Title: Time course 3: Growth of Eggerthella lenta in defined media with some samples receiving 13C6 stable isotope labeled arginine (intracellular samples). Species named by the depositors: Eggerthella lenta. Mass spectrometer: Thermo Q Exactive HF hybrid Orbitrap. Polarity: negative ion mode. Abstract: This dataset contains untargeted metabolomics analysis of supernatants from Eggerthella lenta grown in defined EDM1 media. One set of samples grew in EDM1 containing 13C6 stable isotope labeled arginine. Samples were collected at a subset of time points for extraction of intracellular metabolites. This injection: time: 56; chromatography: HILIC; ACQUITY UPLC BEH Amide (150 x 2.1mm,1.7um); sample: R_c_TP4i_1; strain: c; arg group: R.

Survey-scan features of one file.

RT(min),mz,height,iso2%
1.47,243.1240,1.7e4,-
1.47,131.0907,1.6e4,-
1.47,189.9459,1.3e4,-
1.47,207.0512,1.3e4,-
1.47,178.0510,1.3e4,-
1.47,78.9860,1.2e4,-
1.47,104.9281,1.1e4,-
1.47,100.9260,1.1e4,-
1.48,217.8656,6.0e4,-
1.48,221.9029,2.9e4,-
1.48,494.7903,1.5e4,-
1.48,185.0933,1.4e4,-
1.48,355.8500,1.3e4,-
1.48,511.7927,1.3e4,-
1.48,172.9579,1.2e4,-
1.48,466.7952,1.2e4,-
1.49,99.9259,9.8e4,-
1.49,225.8975,9.4e4,-
1.49,159.8869,6.8e4,-
1.49,157.0506,5.2e4,-
1.49,96.9602,4.8e4,-
1.49,190.9179,2.3e4,-
1.49,187.8888,1.8e4,-
1.49,112.0405,1.6e4,-
1.49,165.8947,1.4e4,-
1.49,463.1619,1.3e4,-
1.49,302.8989,1.3e4,-
1.49,274.8593,1.0e4,-
1.51,265.8511,8.9e4,-
1.51,190.8785,3.5e4,-
1.51,113.0244,1.6e4,-
1.51,119.0250,1.1e4,-
1.52,261.1346,1.1e5,-
1.52,125.8732,2.8e4,-
1.52,352.8537,1.3e4,-
1.52,192.8904,1.2e4,-
1.52,355.8210,1.1e4,-
1.53,137.0245,1.2e5,-
1.53,215.8686,1.0e5,-
1.53,275.8799,6.2e4,-
